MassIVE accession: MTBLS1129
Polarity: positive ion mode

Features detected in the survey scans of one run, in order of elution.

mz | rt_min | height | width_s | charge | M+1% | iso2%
332.335 | 6.51 | 1.1e4 | 1 | - | - | -
198.942 | 6.51 | 1.1e4 | 2 | - | - | -
572.369 | 6.52 | 2.3e4 | 3 | 1 | 26 | -
594.354 | 6.52 | 5.7e3 | 3 | 1 | 34 | -
305.664 | 6.52 | 4.0e3 | 3 | - | - | -
468.310 | 6.52 | 3.0e3 | 5 | 1 | 24 | -
548.371 | 6.52 | 3.0e3 | 2 | - | - | -
502.292 | 6.53 | 2.2e4 | 3 | 1 | 22 | -
259.634 | 6.53 | 1.8e4 | 1 | - | - | -
480.530 | 6.53 | 3.9e3 | 2 | - | - | -
300.991 | 6.54 | 6.6e3 | 4 | 1 | 21 | 17
510.354 | 6.54 | 1.2e4 | 5 | 1 | 24 | -
260.133 | 6.54 | 4.3e3 | 3 | - | - | -
574.313 | 6.55 | 2.1e4 | 4 | 1 | 25 | -
406.271 | 6.55 | 8.7e3 | 3 | - | - | -
596.292 | 6.55 | 3.1e3 | 4 | - | - | -
399.175 | 6.56 | 6.8e3 | 2 | - | - | -
301.140 | 6.56 | 5.1e3 | 5 | - | - | -
411.094 | 6.56 | 1.8e4 | 3 | 1 | 29 | 19
371.099 | 6.56 | 3.0e3 | 3 | 1 | 35 | -
231.907 | 6.57 | 3.0e3 | 18 | - | - | -
282.907 | 6.58 | 3.0e3 | 5 | - | - | -
156.043 | 6.60 | 3.0e3 | 3 | - | - | -
342.336 | 6.61 | 1.0e4 | 3 | - | - | -
270.609 | 6.61 | 3.7e3 | 4 | - | - | -
293.610 | 6.61 | 3.0e3 | 2 | 2 | 35 | -
482.236 | 6.61 | 5.6e3 | 4 | - | - | -
292.300 | 6.61 | 4.9e3 | 4 | 1 | 22 | -
165.988 | 6.61 | 4.4e3 | 19 | - | - | -
443.249 | 6.61 | 3.1e3 | 4 | - | - | -
520.236 | 6.61 | 3.0e3 | 3 | 1 | 39 | 50
486.293 | 6.62 | 3.4e4 | 4 | 1 | 20 | -
251.636 | 6.62 | 2.4e4 | 4 | 2 | 24 | -
502.260 | 6.62 | 2.3e4 | 3 | 1 | 19 | -
464.531 | 6.62 | 2.2e4 | 3 | - | - | -
459.219 | 6.62 | 2.1e4 | 4 | 1 | 19 | 6
565.254 | 6.62 | 3.4e3 | 4 | - | - | -
326.379 | 6.62 | 5.3e3 | 3 | - | - | -
243.647 | 6.62 | 3.5e3 | 3 | - | - | -
273.663 | 6.63 | 9.6e3 | 4 | - | - | -
530.359 | 6.63 | 5.9e3 | 3 | 1 | 26 | -
217.104 | 6.63 | 3.8e3 | 2 | - | - | -
780.507 | 6.64 | 5.3e3 | 4 | 1 | 36 | -
293.663 | 6.64 | 1.1e4 | 3 | 2 | 33 | -
570.353 | 6.64 | 8.0e3 | 3 | 1 | 29 | -
253.633 | 6.65 | 3.6e3 | 3 | 2 | 26 | -
468.308 | 6.65 | 3.0e4 | 3 | 1 | 19 | 3
414.357 | 6.65 | 9.7e3 | 3 | 1 | 25 | -
440.411 | 6.65 | 7.0e3 | 3 | - | - | -
165.990 | 6.66 | 4.4e3 | 3 | - | - | -
490.291 | 6.66 | 3.5e3 | 3 | 1 | 25 | -
239.966 | 6.66 | 6.7e3 | 7 | - | - | -
282.907 | 6.66 | 3.2e3 | 3 | - | - | -
341.265 | 6.66 | 3.1e3 | 5 | - | - | -
736.481 | 6.67 | 7.0e3 | 3 | 1 | 36 | 10
272.933 | 6.67 | 4.9e3 | 11 | - | - | -
139.017 | 6.67 | 3.3e3 | 22 | - | - | -
273.914 | 6.67 | 3.1e3 | 5 | - | - | -
297.240 | 6.67 | 4.3e3 | 5 | 1 | 17 | -
274.656 | 6.68 | 8.1e3 | 3 | - | - | -
184.002 | 6.68 | 6.8e3 | 32 | - | - | -
217.104 | 6.69 | 4.3e3 | 5 | - | - | -
331.262 | 6.69 | 3.3e3 | 4 | - | - | -
766.535 | 6.69 | 3.0e3 | 4 | 1 | 46 | -
506.326 | 6.70 | 6.8e3 | 3 | 1 | 27 | -
692.458 | 6.70 | 6.4e3 | 3 | 1 | 34 | 11
309.280 | 6.70 | 4.8e3 | 3 | 1 | 25 | 82
349.295 | 6.71 | 2.5e4 | 3 | - | - | -
350.325 | 6.71 | 1.9e4 | 3 | 1 | 20 | -
151.096 | 6.71 | 8.7e3 | 3 | - | - | -
343.225 | 6.71 | 8.5e3 | 3 | 1 | 21 | -
394.350 | 6.71 | 4.1e3 | 3 | - | - | -
722.504 | 6.71 | 4.0e3 | 4 | 1 | 40 | 29
267.250 | 6.71 | 3.3e3 | 3 | - | - | -
389.220 | 6.71 | 3.3e3 | 3 | 1 | 25 | -
345.194 | 6.71 | 3.3e3 | 4 | 1 | 21 | -
272.933 | 6.72 | 4.6e3 | 19 | - | - | -
165.987 | 6.72 | 5.1e3 | 4 | - | - | -
452.313 | 6.73 | 2.3e4 | 4 | 1 | 21 | 4
228.233 | 6.73 | 1.3e4 | 3 | - | - | -
251.636 | 6.73 | 8.8e3 | 4 | 2 | 25 | -
678.477 | 6.73 | 5.2e3 | 4 | 1 | 31 | -
648.432 | 6.73 | 5.6e3 | 3 | 1 | 30 | -
360.361 | 6.74 | 3.8e3 | 3 | 1 | 25 | -
478.391 | 6.74 | 3.3e3 | 2 | 1 | 36 | -
239.969 | 6.75 | 6.2e3 | 5 | - | - | -
634.450 | 6.75 | 5.8e3 | 5 | 1 | 31 | -
229.139 | 6.77 | 3.3e3 | 3 | - | - | -
494.319 | 6.77 | 9.8e3 | 5 | 1 | 21 | -
590.426 | 6.77 | 6.7e3 | 4 | 1 | 30 | -
604.404 | 6.77 | 4.7e3 | 4 | 1 | 38 | -
677.340 | 6.79 | 6.6e3 | 3 | 1 | 38 | 23
546.398 | 6.79 | 6.2e3 | 5 | 1 | 30 | -
490.329 | 6.80 | 1.2e4 | 3 | 1 | 22 | -
536.370 | 6.80 | 9.9e3 | 4 | - | - | -
217.104 | 6.80 | 4.8e3 | 2 | - | - | -
560.381 | 6.80 | 4.2e3 | 4 | 1 | 29 | -
239.966 | 6.81 | 6.3e3 | 3 | - | - | -
502.374 | 6.81 | 4.5e3 | 5 | - | - | -
225.911 | 6.81 | 5.1e3 | 20 | - | - | -
